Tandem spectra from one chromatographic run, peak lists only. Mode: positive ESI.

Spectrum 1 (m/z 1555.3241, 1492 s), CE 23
major: [202.0893; 167.9223; 695.4436; 336.7457; 189.2783; 151.4430; 296.2822; 842.7281]

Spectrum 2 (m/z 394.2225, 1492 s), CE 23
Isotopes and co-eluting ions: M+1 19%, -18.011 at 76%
major: [380.4519; 76.0658; 108.0595; 150.0306; 135.0184; 266.9632]

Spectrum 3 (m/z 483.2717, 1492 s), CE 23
major: [130.0370; 350.9077; 104.0797; 103.8993]

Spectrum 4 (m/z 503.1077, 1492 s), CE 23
major: [415.0371; 299.0623; 252.8723; 281.0518; 435.4814; 359.0277; 228.9642; 149.0448; 66.0986; 443.8720]

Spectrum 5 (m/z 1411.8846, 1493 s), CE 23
major: [228.9719; 539.0270; 1230.5601; 633.8205; 1057.2545; 523.7838; 704.3444; 312.7558]

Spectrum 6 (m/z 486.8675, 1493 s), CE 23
major: [202.0895; 63.0059; 395.6838; 160.0654]

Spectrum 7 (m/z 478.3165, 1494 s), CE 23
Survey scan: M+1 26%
major: [286.6346; 91.9319; 188.1441; 212.3615; 74.1667; 97.3828; 166.4419; 82.3600; 95.8178]

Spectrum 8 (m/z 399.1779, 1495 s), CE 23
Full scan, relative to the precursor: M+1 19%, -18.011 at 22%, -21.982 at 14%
major: [399.1776]
minor: [214.7691; 321.1254; 150.1856; 84.1145; 210.2290]

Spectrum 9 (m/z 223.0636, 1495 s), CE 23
major: [223.0640]
minor: [94.4344; 103.3928; 62.2790; 58.5599; 128.0883; 96.3925; 134.4637; 186.6869]

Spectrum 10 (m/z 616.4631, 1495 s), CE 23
major: [228.9667]
minor: [529.4344; 570.8574; 114.9898; 150.9933; 484.0019; 135.0524]

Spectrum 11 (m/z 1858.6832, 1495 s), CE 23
major: [202.0894; 1420.8096; 1664.9722; 331.3899; 886.2925; 1608.4240; 889.6944; 257.3559; 342.9296]

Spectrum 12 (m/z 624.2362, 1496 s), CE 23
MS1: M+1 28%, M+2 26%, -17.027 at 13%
major: [228.9661; 320.5416]
minor: [220.4148; 70.8518; 89.8596]

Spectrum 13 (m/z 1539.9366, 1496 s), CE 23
major: [228.9637; 1163.4866; 843.1571; 353.4688; 233.7384; 350.7274; 307.9893]

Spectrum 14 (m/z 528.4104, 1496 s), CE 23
major: [202.0780]
minor: [279.2474; 155.0504; 327.8318; 120.0316; 512.0670; 67.9766]

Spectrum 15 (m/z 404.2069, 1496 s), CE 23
major: [202.0775]
minor: [218.8220; 139.0322; 167.0882; 313.8446; 317.7801; 380.1160; 151.8253]

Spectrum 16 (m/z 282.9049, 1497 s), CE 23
major: [202.0780; 228.9736; 228.9580]
minor: [71.0182; 51.9698; 52.0555; 56.9509]

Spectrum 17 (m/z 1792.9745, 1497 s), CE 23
major: [202.0775; 157.8782; 983.7097; 238.3103; 388.2402; 318.7482]
minor: [1268.7362; 1347.1055; 231.1477; 173.6411; 239.0643; 1320.6101; 672.8964; 218.5526]

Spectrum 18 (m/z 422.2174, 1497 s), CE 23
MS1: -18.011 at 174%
major: [202.0775]
minor: [190.2015; 73.9095; 123.0070; 147.9587; 88.1005]

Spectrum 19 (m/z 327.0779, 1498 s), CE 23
major: [202.0775; 327.0780]
minor: [152.9827; 242.9554; 74.0951; 121.1401]

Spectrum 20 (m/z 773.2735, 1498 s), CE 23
major: [202.0779; 88.9784]
minor: [630.1743; 363.1073; 650.8779; 748.6290]

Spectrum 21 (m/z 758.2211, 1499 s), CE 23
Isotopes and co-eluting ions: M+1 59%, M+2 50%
major: [299.0616; 429.0880; 355.0706; 415.0365; 503.1071; 359.0285; 281.0503]
minor: [239.0956; 149.0452; 221.0847; 225.0431; 758.2203; 80.9479; 167.0557; 295.1024; 264.8211; 369.1227; 563.4359; 341.0189; 393.2692; 166.9051; 350.8854; 624.4362; 445.1485]

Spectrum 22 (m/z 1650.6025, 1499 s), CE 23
major: [1644.8973; 229.3405; 167.1635; 497.6211; 974.3126; 163.8918; 400.1008; 159.1091]

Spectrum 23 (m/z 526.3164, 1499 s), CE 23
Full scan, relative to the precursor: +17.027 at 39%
major: [489.4345; 225.1177; 439.3315; 162.6318]

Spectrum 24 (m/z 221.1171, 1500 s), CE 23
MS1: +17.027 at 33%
major: [221.1171]
minor: [90.9767; 134.9619; 169.8388; 115.0655; 78.0786; 158.8095; 93.9654; 105.0980]

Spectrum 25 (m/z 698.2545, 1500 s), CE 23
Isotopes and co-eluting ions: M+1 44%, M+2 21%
major: [624.4504; 295.1031; 437.8158; 79.0840; 191.8844]

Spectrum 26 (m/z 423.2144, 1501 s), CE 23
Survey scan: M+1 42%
major: [423.2139]
minor: [228.9652; 88.9783; 112.0095; 345.0161; 65.9289; 74.0636; 250.2440; 145.0035; 213.8618]

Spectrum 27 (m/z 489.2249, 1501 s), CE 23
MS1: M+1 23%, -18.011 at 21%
major: [489.2251]
minor: [249.7307; 118.0814; 187.1557; 237.1025; 137.0034; 322.0330; 295.9468; 188.0342; 261.1899; 342.0659; 103.8975]

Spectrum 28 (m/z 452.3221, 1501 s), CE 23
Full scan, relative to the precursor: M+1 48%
major: [228.9648; 237.7578; 296.2922; 207.8051; 82.9662; 79.9861]

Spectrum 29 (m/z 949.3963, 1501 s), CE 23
major: [872.1016; 790.7888; 621.2882; 190.8117; 107.9668; 751.5995; 239.0850; 228.9639; 137.8949; 620.4385]

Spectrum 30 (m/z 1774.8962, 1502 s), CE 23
major: [202.0659; 235.2110; 606.5557; 658.2045; 796.0214; 476.1004; 1315.0605; 203.6250; 190.0321; 191.4943; 189.1827]

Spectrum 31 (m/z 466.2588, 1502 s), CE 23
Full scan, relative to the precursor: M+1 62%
major: [228.9653; 126.0180; 89.0494; 133.9754]

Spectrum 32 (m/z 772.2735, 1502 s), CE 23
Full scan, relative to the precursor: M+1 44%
major: [228.9668; 624.4428; 565.2402; 110.0824; 89.0669; 85.0551; 675.8493]

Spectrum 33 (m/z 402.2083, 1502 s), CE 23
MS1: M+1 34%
major: [202.0894; 199.9283; 68.0200; 134.0051; 326.1303; 77.9801]

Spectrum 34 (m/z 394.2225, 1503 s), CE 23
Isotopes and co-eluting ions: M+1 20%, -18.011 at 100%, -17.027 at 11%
major: [202.0894; 267.8745; 274.8135; 323.3794; 158.0504]

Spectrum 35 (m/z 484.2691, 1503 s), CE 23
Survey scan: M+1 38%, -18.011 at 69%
major: [484.2762; 228.9603; 202.0894; 244.0016; 435.7368; 269.7205; 405.8403; 102.9460]

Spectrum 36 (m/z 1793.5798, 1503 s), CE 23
major: [228.9721; 202.0894; 254.3779; 418.0213; 159.5200; 255.2762]
minor: [845.6161]

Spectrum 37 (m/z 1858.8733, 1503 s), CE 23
major: [202.0892; 918.0741; 667.2082; 556.0161; 632.7772; 811.3934; 1489.4446; 157.6115; 217.5683]

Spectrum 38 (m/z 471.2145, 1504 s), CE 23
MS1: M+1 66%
major: [471.2151]
minor: [228.9669; 293.0946; 54.9424; 436.9685; 83.8694]

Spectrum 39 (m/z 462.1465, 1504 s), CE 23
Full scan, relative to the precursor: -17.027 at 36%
major: [202.0894; 151.8297; 432.9294; 250.0020; 107.9321]

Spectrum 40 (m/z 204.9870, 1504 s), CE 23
major: [204.9869]
minor: [202.0894; 60.0427; 88.9784; 190.0464; 72.8754]

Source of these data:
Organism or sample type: Homo sapiens
MS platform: Thermo Orbitrap Exploris 240
Preparation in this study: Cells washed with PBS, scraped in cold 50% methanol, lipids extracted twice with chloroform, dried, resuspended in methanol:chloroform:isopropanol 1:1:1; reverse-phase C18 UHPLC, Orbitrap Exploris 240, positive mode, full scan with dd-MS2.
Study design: Human fibroblasts were infected with HCMV or mock-infected and fed a deuterium-labeled LPC(17:0) tracer or ethanol vehicle. Lipids were extracted at 24, 48 and 72 hours post infection to measure PC synthesis via the Lands cycle.
Time: 24 hours post infection
Material: cultured fibroblast cells
Strain: HFF-hTERT fibroblasts
Treatment: HCMV infection (TB40/E-GFP)
Data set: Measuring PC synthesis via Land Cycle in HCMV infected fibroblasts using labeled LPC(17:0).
